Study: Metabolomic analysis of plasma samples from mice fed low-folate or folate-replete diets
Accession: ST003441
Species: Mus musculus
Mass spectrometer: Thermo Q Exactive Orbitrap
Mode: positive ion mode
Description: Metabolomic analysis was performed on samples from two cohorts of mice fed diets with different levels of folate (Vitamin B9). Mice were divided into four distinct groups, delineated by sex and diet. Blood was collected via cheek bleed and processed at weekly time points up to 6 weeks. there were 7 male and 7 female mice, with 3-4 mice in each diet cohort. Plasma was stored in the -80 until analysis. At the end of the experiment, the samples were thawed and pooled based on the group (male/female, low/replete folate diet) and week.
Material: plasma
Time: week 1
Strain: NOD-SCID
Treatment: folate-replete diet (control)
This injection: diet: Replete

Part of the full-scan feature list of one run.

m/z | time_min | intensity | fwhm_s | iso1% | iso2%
387.179 | 4.52 | 1.4e5 | 33 | - | -
136.087 | 4.52 | 1.3e5 | 114 | - | -
87.063 | 4.52 | 1.1e5 | 17 | - | -
84.620 | 4.52 | 9.8e4 | 13 | - | -
115.087 | 4.54 | 5.7e5 | 10 | - | -
103.086 | 4.54 | 2.5e5 | 5 | - | -
139.042 | 4.54 | 2.0e5 | 20 | - | -
112.076 | 4.54 | 1.0e5 | 33 | - | -
91.971 | 4.54 | 9.5e4 | 24 | - | -
128.082 | 4.54 | 9.5e4 | 27 | - | -
84.055 | 4.54 | 9.1e4 | 21 | - | -
100.112 | 4.54 | 8.8e4 | 55 | - | -
117.091 | 4.56 | 5.6e5 | 10 | - | -
85.028 | 4.56 | 3.6e5 | 12 | - | -
226.107 | 4.56 | 1.3e5 | 20 | - | -
80.049 | 4.56 | 1.3e5 | 40 | - | -
81.045 | 4.56 | 1.3e5 | 76 | - | -
99.055 | 4.56 | 1.2e5 | 154 | - | -
792.587 | 4.56 | 1.1e5 | 17 | - | -
162.112 | 4.56 | 9.4e4 | 18 | - | -
324.091 | 4.58 | 1.9e5 | 30 | - | -
238.118 | 4.58 | 1.7e5 | 33 | - | -
176.107 | 4.58 | 1.4e5 | 12 | - | -
192.102 | 4.58 | 1.3e5 | 29 | - | -
180.063 | 4.58 | 1.3e5 | 23 | - | -
92.008 | 4.58 | 1.2e5 | 8 | - | -
140.143 | 4.58 | 8.9e4 | 34 | - | -
92.045 | 4.58 | 8.5e4 | 13 | - | -
214.085 | 4.58 | 8.4e4 | 24 | - | -
160.133 | 4.60 | 1.8e5 | 11 | - | -
302.196 | 4.60 | 1.5e5 | 18 | - | -
163.075 | 4.60 | 1.1e5 | 119 | - | -
90.177 | 4.60 | 1.1e5 | 6 | - | -
140.071 | 4.60 | 8.4e4 | 10 | - | -
176.031 | 4.62 | 5.2e5 | 13 | - | -
176.155 | 4.62 | 3.4e5 | 20 | - | -
296.149 | 4.62 | 2.9e5 | 26 | - | -
176.080 | 4.62 | 2.7e5 | 38 | - | -
210.134 | 4.62 | 1.4e5 | 15 | - | -
176.065 | 4.62 | 1.2e5 | 27 | - | -
254.069 | 4.62 | 1.2e5 | 23 | - | -
176.077 | 4.62 | 1.2e5 | 26 | - | -
139.087 | 4.62 | 1.2e5 | 26 | - | -
195.123 | 4.62 | 1.1e5 | 18 | - | -
189.148 | 4.62 | 1.1e5 | 100 | - | -
128.953 | 4.62 | 9.7e4 | 30 | - | -
202.107 | 4.64 | 7.6e5 | 32 | - | -
212.104 | 4.64 | 2.9e5 | 19 | - | -
220.114 | 4.64 | 2.0e5 | 8 | - | -
167.076 | 4.64 | 1.4e5 | 21 | - | -
75.031 | 4.64 | 1.1e5 | 20 | - | -
186.185 | 4.64 | 1.1e5 | 17 | - | -
291.045 | 4.64 | 1.0e5 | 15 | - | -
138.103 | 4.64 | 1.0e5 | 12 | - | -
169.133 | 4.64 | 9.2e4 | 18 | - | -
259.166 | 4.64 | 9.1e4 | 8 | - | -
89.729 | 4.64 | 8.7e4 | 13 | - | -
131.034 | 4.66 | 1.0e6 | 24 | - | -
220.055 | 4.66 | 3.6e5 | 20 | - | -
217.014 | 4.66 | 2.6e5 | 14 | - | -
289.150 | 4.66 | 1.8e5 | 14 | - | -
126.091 | 4.66 | 1.1e5 | 46 | - | -
251.047 | 4.66 | 9.9e4 | 10 | - | -
257.165 | 4.66 | 8.9e4 | 11 | - | -
171.076 | 4.68 | 8.6e5 | 50 | - | -
177.089 | 4.68 | 5.2e5 | 23 | - | -
138.055 | 4.68 | 4.0e5 | 19 | - | -
136.048 | 4.68 | 2.8e5 | 13 | - | -
86.071 | 4.68 | 2.2e5 | 15 | - | -
117.080 | 4.68 | 1.9e5 | 7 | - | -
85.048 | 4.68 | 1.9e5 | 18 | - | -
186.076 | 4.68 | 1.7e5 | 23 | - | -
233.163 | 4.68 | 1.4e5 | 10 | - | -
117.118 | 4.68 | 1.2e5 | 13 | - | -
219.013 | 4.68 | 1.2e5 | 12 | - | -
206.140 | 4.68 | 1.2e5 | 12 | - | -
251.000 | 4.68 | 1.1e5 | 21 | - | -
219.195 | 4.68 | 1.1e5 | 134 | - | -
92.045 | 4.68 | 9.3e4 | 8 | - | -
90.177 | 4.68 | 9.1e4 | 8 | - | -
325.154 | 4.70 | 9.5e5 | 15 | - | -
227.125 | 4.70 | 5.5e5 | 12 | - | -
289.047 | 4.70 | 2.1e5 | 14 | - | -
292.065 | 4.70 | 1.9e5 | 14 | - | -
218.128 | 4.70 | 1.4e5 | 23 | - | -
172.060 | 4.70 | 1.4e5 | 21 | - | -
208.191 | 4.70 | 1.1e5 | 112 | - | -
139.067 | 4.70 | 1.1e5 | 14 | - | -
292.169 | 4.70 | 1.0e5 | 5 | - | -
243.103 | 4.70 | 1.0e5 | 29 | - | -
768.552 | 4.70 | 8.9e4 | 37 | - | -
114.070 | 4.72 | 4.2e5 | 14 | - | -
114.034 | 4.72 | 2.7e5 | 13 | - | -
114.099 | 4.72 | 2.2e5 | 13 | - | -
114.061 | 4.72 | 1.7e5 | 17 | - | -
220.033 | 4.72 | 1.3e5 | 18 | - | -
294.063 | 4.72 | 1.1e5 | 8 | - | -
216.196 | 4.72 | 9.8e4 | 14 | - | -
307.945 | 4.72 | 8.5e4 | 12 | - | -
339.140 | 4.74 | 9.3e5 | 12 | 14 | -
115.063 | 4.74 | 6.4e5 | 15 | - | -
118.082 | 4.74 | 3.3e5 | 14 | - | -
114.071 | 4.74 | 1.8e5 | 14 | - | -
116.079 | 4.74 | 1.4e5 | 18 | - | -
101.060 | 4.74 | 1.4e5 | 164 | - | -
746.566 | 4.74 | 1.1e5 | 15 | - | -
193.159 | 4.74 | 8.7e4 | 23 | - | -
114.035 | 4.76 | 2.1e5 | 17 | - | -
84.396 | 4.76 | 1.9e5 | 5 | - | -
87.510 | 4.76 | 1.7e5 | 13 | - | -
215.103 | 4.76 | 1.3e5 | 21 | - | -
117.119 | 4.76 | 9.4e4 | 11 | - | -
342.160 | 4.78 | 4.4e5 | 12 | - | -
215.139 | 4.78 | 4.0e5 | 45 | - | -
328.172 | 4.78 | 3.8e5 | 14 | - | -
90.066 | 4.78 | 1.8e5 | 10 | - | -
326.157 | 4.78 | 1.3e5 | 13 | - | -
84.619 | 4.78 | 1.1e5 | 30 | - | -
89.090 | 4.78 | 1.0e5 | 11 | - | -
127.050 | 4.78 | 8.6e4 | 8 | - | -
116.071 | 4.80 | 7.9e5 | 13 | - | -
242.100 | 4.80 | 7.6e5 | 31 | - | -
165.113 | 4.80 | 5.4e5 | 288 | - | -
241.154 | 4.80 | 4.6e5 | 38 | - | -
184.097 | 4.80 | 3.4e5 | 32 | - | -
73.076 | 4.80 | 1.0e5 | 27 | - | -
331.002 | 4.80 | 9.3e4 | 15 | - | -
212.078 | 4.80 | 8.8e4 | 14 | - | -
176.071 | 4.82 | 2.1e5 | 20 | - | -
154.086 | 4.82 | 1.7e5 | 36 | - | -
138.066 | 4.82 | 1.2e5 | 13 | - | -
405.199 | 4.82 | 1.1e5 | 18 | - | -
152.071 | 4.82 | 1.0e5 | 15 | - | -
87.062 | 4.82 | 9.6e4 | 19 | - | -
165.102 | 4.82 | 9.5e4 | 21 | - | -
137.096 | 4.82 | 8.6e4 | 12 | - | -
212.104 | 4.84 | 4.1e5 | 50 | - | -
124.039 | 4.84 | 2.8e5 | 20 | - | -
248.064 | 4.84 | 2.5e5 | 17 | - | -
193.083 | 4.84 | 2.5e5 | 12 | - | -
194.886 | 4.84 | 1.1e5 | 28 | - | -
206.040 | 4.84 | 9.5e4 | 17 | - | -
116.071 | 4.85 | 1.0e6 | 8 | - | -
152.047 | 4.85 | 5.7e5 | 25 | - | -
116.034 | 4.85 | 3.9e5 | 12 | - | -
451.157 | 4.85 | 3.8e5 | 11 | - | -
208.072 | 4.85 | 2.8e5 | 18 | - | -
163.042 | 4.85 | 2.3e5 | 19 | - | -
437.169 | 4.85 | 2.1e5 | 12 | - | -
90.066 | 4.85 | 2.1e5 | 7 | - | -
171.063 | 4.85 | 1.9e5 | 12 | - | -
74.096 | 4.85 | 1.5e5 | 240 | - | -
619.163 | 4.85 | 1.3e5 | 10 | - | -
236.916 | 4.85 | 1.1e5 | 21 | - | -
226.088 | 4.85 | 8.5e4 | 12 | - | -
144.138 | 4.87 | 6.7e5 | 17 | - | -
113.060 | 4.87 | 2.9e5 | 17 | - | -
184.058 | 4.87 | 2.3e5 | 17 | - | -
140.082 | 4.87 | 2.3e5 | 5 | - | -
110.071 | 4.87 | 2.0e5 | 12 | - | -
101.071 | 4.87 | 1.6e5 | 24 | - | -
151.097 | 4.87 | 1.6e5 | 18 | - | -
227.139 | 4.87 | 1.1e5 | 12 | - | -
190.061 | 4.87 | 9.9e4 | 13 | - | -
90.177 | 4.87 | 8.8e4 | 6 | - | -
156.102 | 4.87 | 8.4e4 | 13 | - | -
98.071 | 4.89 | 7.7e5 | 5 | - | -
83.060 | 4.89 | 4.8e5 | 9 | - | -
88.039 | 4.89 | 1.6e5 | 18 | - | -
125.082 | 4.89 | 1.4e5 | 32 | - | -
130.065 | 4.89 | 1.4e5 | 14 | - | -
97.076 | 4.89 | 1.4e5 | 19 | - | -
245.095 | 4.91 | 3.5e5 | 20 | - | -
158.118 | 4.91 | 1.9e5 | 27 | - | -
175.116 | 4.91 | 1.3e5 | 6 | - | -
257.165 | 4.91 | 1.3e5 | 6 | - | -
151.087 | 4.91 | 8.8e4 | 50 | - | -
146.118 | 4.93 | 6.8e5 | 19 | - | -
149.081 | 4.93 | 6.4e5 | 14 | - | -
181.053 | 4.93 | 5.9e5 | 19 | - | -
883.775 | 4.93 | 3.9e5 | 6 | - | -
119.073 | 4.93 | 1.7e5 | 8 | - | -
91.971 | 4.93 | 1.3e5 | 14 | - | -
212.897 | 4.93 | 1.2e5 | 42 | - | -
87.286 | 4.93 | 1.0e5 | 28 | - | -
74.023 | 4.93 | 9.3e4 | 14 | - | -
277.199 | 4.93 | 8.9e4 | 7 | - | -
166.107 | 4.95 | 4.0e5 | 13 | - | -
126.074 | 4.95 | 2.3e5 | 153 | - | -
89.618 | 4.95 | 2.2e5 | 15 | - | -
212.015 | 4.95 | 2.1e5 | 17 | - | -
154.044 | 4.95 | 2.1e5 | 20 | - | -
198.112 | 4.95 | 1.2e5 | 47 | - | -
83.049 | 4.95 | 1.1e5 | 15 | - | -
135.104 | 4.95 | 1.0e5 | 28 | - | -
226.107 | 4.95 | 1.0e5 | 46 | - | -
120.076 | 4.97 | 6.7e5 | 8 | - | -
166.077 | 4.97 | 3.9e5 | 18 | - | -
121.078 | 4.97 | 3.0e5 | 19 | - | -
120.074 | 4.97 | 2.2e5 | 12 | - | -
120.066 | 4.97 | 1.3e5 | 20 | - | -
420.331 | 4.97 | 9.1e4 | 18 | - | -
298.114 | 4.99 | 4.2e5 | 21 | - | -
394.189 | 4.99 | 1.3e5 | 43 | - | -
121.065 | 4.99 | 1.3e5 | 12 | - | -
770.565 | 4.99 | 1.1e5 | 14 | - | -
526.378 | 4.99 | 9.5e4 | 21 | - | -
206.140 | 4.99 | 8.7e4 | 6 | - | -
118.087 | 5.01 | 7.2e5 | 8 | - | -
190.086 | 5.01 | 6.1e5 | 15 | - | -
207.113 | 5.01 | 5.0e5 | 18 | - | -
93.070 | 5.01 | 4.5e5 | 19 | - | -
77.038 | 5.01 | 3.1e5 | 9 | - | -
199.116 | 5.01 | 2.8e5 | 20 | - | -
87.511 | 5.01 | 2.3e5 | 19 | - | -
176.175 | 5.01 | 1.8e5 | 14 | - | -
175.116 | 5.01 | 1.8e5 | 7 | - | -
404.217 | 5.01 | 1.5e5 | 31 | - | -
831.570 | 5.01 | 1.5e5 | 37 | - | -
269.034 | 5.01 | 1.5e5 | 19 | - | -
190.097 | 5.01 | 1.5e5 | 39 | - | -
838.625 | 5.01 | 1.2e5 | 41 | - | -
558.323 | 5.01 | 1.2e5 | 22 | - | -
271.032 | 5.01 | 1.0e5 | 9 | - | -
187.108 | 5.01 | 8.7e4 | 11 | - | -
107.049 | 5.03 | 3.6e5 | 16 | - | -
176.105 | 5.03 | 3.5e5 | 12 | - | -
144.081 | 5.03 | 3.4e5 | 18 | - | -
176.121 | 5.03 | 3.1e5 | 16 | - | -
781.253 | 5.03 | 2.0e5 | 20 | - | -
338.144 | 5.03 | 1.9e5 | 18 | - | -
829.752 | 5.03 | 1.8e5 | 20 | - | -
113.035 | 5.03 | 1.7e5 | 24 | - | -
176.051 | 5.03 | 1.6e5 | 19 | - | -
812.670 | 5.03 | 1.4e5 | 22 | - | -
110.078 | 5.03 | 1.2e5 | 18 | - | -
219.174 | 5.03 | 9.3e4 | 13 | - | -
120.047 | 5.05 | 3.7e5 | 14 | - | -
120.116 | 5.05 | 3.5e5 | 8 | - | -
884.111 | 5.05 | 2.9e5 | 14 | - | -
800.614 | 5.05 | 2.1e5 | 19 | - | -
98.077 | 5.05 | 1.6e5 | 18 | - | -
91.971 | 5.05 | 1.5e5 | 12 | - | -
549.300 | 5.05 | 1.4e5 | 15 | - | -
148.076 | 5.05 | 1.4e5 | 15 | - | -
422.184 | 5.05 | 1.3e5 | 27 | - | -
89.729 | 5.05 | 1.1e5 | 25 | - | -
185.077 | 5.05 | 1.1e5 | 40 | - | -
336.147 | 5.05 | 1.1e5 | 14 | - | -
214.085 | 5.05 | 9.8e4 | 24 | - | -
120.091 | 5.05 | 9.7e4 | 11 | - | -
829.084 | 5.07 | 9.9e5 | 43 | - | -
882.773 | 5.07 | 7.1e5 | 14 | 115 | -
166.144 | 5.07 | 4.3e5 | 19 | - | -
90.055 | 5.07 | 2.7e5 | 24 | - | -
174.107 | 5.07 | 2.4e5 | 14 | - | -
887.119 | 5.07 | 2.4e5 | 16 | - | -
89.618 | 5.07 | 2.2e5 | 11 | - | -
244.064 | 5.07 | 1.9e5 | 13 | - | -
286.139 | 5.07 | 1.6e5 | 36 | - | -
79.054 | 5.07 | 1.4e5 | 15 | - | -
203.184 | 5.07 | 1.4e5 | 31 | - | -
87.287 | 5.07 | 1.2e5 | 19 | - | -
89.841 | 5.07 | 1.2e5 | 7 | - | -
92.732 | 5.07 | 1.1e5 | 15 | - | -
746.604 | 5.07 | 1.1e5 | 18 | - | -
158.090 | 5.09 | 7.9e5 | 18 | - | -
141.066 | 5.09 | 7.4e5 | 9 | - | -
166.080 | 5.09 | 7.2e5 | 20 | - | -
120.076 | 5.09 | 6.9e5 | 15 | - | -
140.079 | 5.09 | 5.6e5 | 18 | - | -
120.077 | 5.09 | 4.6e5 | 12 | - | -
91.054 | 5.09 | 3.7e5 | 18 | - | -
120.087 | 5.09 | 3.0e5 | 15 | - | -
269.074 | 5.09 | 2.6e5 | 15 | - | -
215.094 | 5.09 | 2.6e5 | 44 | - | -
87.175 | 5.09 | 2.2e5 | 37 | - | -
152.108 | 5.09 | 1.9e5 | 16 | - | -
220.077 | 5.09 | 1.8e5 | 19 | - | -
392.079 | 5.09 | 1.1e5 | 14 | - | -
523.359 | 5.09 | 1.0e5 | 28 | - | -
185.092 | 5.09 | 1.0e5 | 39 | - | -
198.096 | 5.09 | 8.5e4 | 5 | - | -
214.099 | 5.11 | 5.2e5 | 47 | - | -
87.399 | 5.11 | 4.7e5 | 43 | - | -
120.046 | 5.11 | 4.3e5 | 12 | - | -
86.060 | 5.11 | 4.1e5 | 40 | - | -
829.418 | 5.11 | 4.1e5 | 24 | - | -
167.084 | 5.11 | 4.0e5 | 18 | - | -
84.396 | 5.11 | 3.2e5 | 40 | - | -
119.073 | 5.11 | 2.9e5 | 11 | - | -
86.951 | 5.11 | 2.9e5 | 44 | - | -
217.140 | 5.11 | 2.6e5 | 16 | - | -
90.066 | 5.11 | 2.4e5 | 22 | - | -
129.066 | 5.11 | 2.4e5 | 17 | - | -
114.073 | 5.11 | 2.3e5 | 16 | - | -
933.457 | 5.11 | 2.0e5 | 15 | 78 | -
246.134 | 5.11 | 1.8e5 | 21 | - | -
247.092 | 5.11 | 1.8e5 | 16 | - | -
115.050 | 5.11 | 1.7e5 | 15 | - | -
151.061 | 5.11 | 1.6e5 | 13 | - | -
90.177 | 5.11 | 1.4e5 | 15 | - | -
84.620 | 5.11 | 1.4e5 | 25 | - | -
168.150 | 5.11 | 1.4e5 | 52 | - | -
226.180 | 5.11 | 1.3e5 | 14 | - | -
277.199 | 5.11 | 1.1e5 | 20 | - | -
820.583 | 5.11 | 1.1e5 | 8 | - | -
89.842 | 5.11 | 1.1e5 | 21 | - | -
297.159 | 5.11 | 1.1e5 | 17 | - | -
213.094 | 5.13 | 4.2e5 | 53 | - | -
210.050 | 5.13 | 4.1e5 | 28 | - | -
193.133 | 5.13 | 3.6e5 | 49 | - | -
129.109 | 5.13 | 3.1e5 | 16 | - | -
548.297 | 5.13 | 2.9e5 | 21 | - | -
84.508 | 5.13 | 2.8e5 | 32 | - | -
87.063 | 5.13 | 1.6e5 | 26 | - | -
280.121 | 5.13 | 1.5e5 | 15 | - | -
176.053 | 5.13 | 1.4e5 | 14 | - | -
129.144 | 5.13 | 1.3e5 | 8 | - | -
702.561 | 5.13 | 1.2e5 | 21 | - | -
81.045 | 5.13 | 1.2e5 | 26 | - | -
127.098 | 5.13 | 1.1e5 | 24 | - | -
166.062 | 5.13 | 1.0e5 | 24 | - | -
421.200 | 5.13 | 9.7e4 | 6 | - | -
92.639 | 5.13 | 8.7e4 | 57 | - | -
85.076 | 5.15 | 3.7e5 | 8 | - | -
886.116 | 5.15 | 3.7e5 | 14 | 92 | -
176.107 | 5.15 | 2.4e5 | 8 | - | -
301.139 | 5.15 | 1.8e5 | 17 | - | -
175.116 | 5.15 | 1.8e5 | 7 | - | -
905.592 | 5.15 | 1.3e5 | 19 | - | -
434.334 | 5.15 | 1.3e5 | 59 | - | -
284.124 | 5.15 | 1.2e5 | 28 | - | -
243.149 | 5.15 | 1.1e5 | 23 | - | -
336.180 | 5.15 | 1.1e5 | 31 | - | -
156.065 | 5.15 | 1.1e5 | 23 | - | -
689.557 | 5.15 | 1.1e5 | 28 | - | -
175.090 | 5.15 | 9.2e4 | 12 | - | -
834.760 | 5.17 | 4.0e5 | 28 | - | -
169.084 | 5.17 | 3.5e5 | 15 | - | -
146.081 | 5.17 | 2.0e5 | 25 | - | -
119.073 | 5.17 | 1.6e5 | 7 | - | -
170.117 | 5.17 | 9.5e4 | 28 | - | -
153.066 | 5.17 | 9.1e4 | 9 | - | -
212.087 | 5.19 | 5.9e5 | 43 | - | -
105.954 | 5.19 | 3.6e5 | 47 | - | -
212.176 | 5.19 | 2.4e5 | 43 | - | -
91.971 | 5.19 | 1.5e5 | 11 | - | -
143.118 | 5.19 | 1.3e5 | 12 | - | -
182.102 | 5.19 | 1.3e5 | 26 | - | -
227.103 | 5.19 | 8.8e4 | 23 | - | -
835.743 | 5.21 | 7.4e5 | 19 | 14 | -
212.085 | 5.21 | 6.0e5 | 46 | - | -
194.085 | 5.21 | 5.5e5 | 152 | - | -
328.139 | 5.21 | 2.1e5 | 22 | - | -
840.732 | 5.21 | 1.9e5 | 12 | - | -
244.133 | 5.21 | 9.2e4 | 15 | - | -
834.426 | 5.23 | 8.2e5 | 36 | - | -
142.086 | 5.23 | 2.3e5 | 44 | - | -
290.269 | 5.23 | 2.0e5 | 48 | - | -
621.564 | 5.23 | 1.7e5 | 31 | - | -
92.045 | 5.23 | 1.7e5 | 18 | - | -
353.207 | 5.23 | 1.6e5 | 116 | - | -
136.062 | 5.23 | 1.1e5 | 25 | - | -
73.076 | 5.23 | 1.0e5 | 19 | - | -
206.140 | 5.23 | 9.5e4 | 30 | - | -
189.073 | 5.25 | 4.1e5 | 13 | - | -
165.076 | 5.25 | 2.4e5 | 26 | - | -
212.015 | 5.25 | 2.3e5 | 18 | - | -
84.508 | 5.25 | 2.2e5 | 7 | - | -
92.008 | 5.25 | 2.0e5 | 45 | - | -
139.098 | 5.25 | 1.6e5 | 20 | - | -
271.166 | 5.25 | 9.1e4 | 43 | - | -
212.178 | 5.27 | 2.1e5 | 11 | - | -
227.139 | 5.27 | 1.2e5 | 20 | - | -
628.537 | 5.27 | 1.0e5 | 32 | - | -
138.055 | 5.27 | 8.8e4 | 8 | - | -
836.545 | 5.29 | 1.3e5 | 24 | - | -
123.092 | 5.29 | 1.1e5 | 27 | - | -
829.553 | 5.29 | 9.1e4 | 33 | - | -
132.065 | 5.31 | 4.0e5 | 20 | - | -
313.091 | 5.31 | 2.6e5 | 11 | - | -
209.118 | 5.31 | 2.4e5 | 8 | - | -
843.069 | 5.31 | 1.9e5 | 23 | - | -
212.081 | 5.31 | 1.8e5 | 7 | - | -
621.313 | 5.31 | 1.8e5 | 14 | - | -
87.175 | 5.31 | 1.6e5 | 10 | - | -
302.171 | 5.31 | 1.6e5 | 28 | - | -
366.210 | 5.31 | 1.5e5 | 24 | - | -
254.140 | 5.31 | 1.2e5 | 17 | - | -
861.092 | 5.31 | 1.0e5 | 13 | - | -
84.620 | 5.31 | 1.0e5 | 15 | - | -
145.979 | 5.31 | 9.8e4 | 33 | - | -
840.398 | 5.31 | 9.6e4 | 15 | - | -
219.174 | 5.31 | 9.3e4 | 35 | - | -
836.076 | 5.33 | 4.1e5 | 25 | - | -
836.410 | 5.33 | 2.5e5 | 17 | - | -
192.091 | 5.33 | 1.5e5 | 10 | - | -
192.102 | 5.33 | 1.4e5 | 38 | - | -
311.131 | 5.33 | 1.3e5 | 12 | - | -
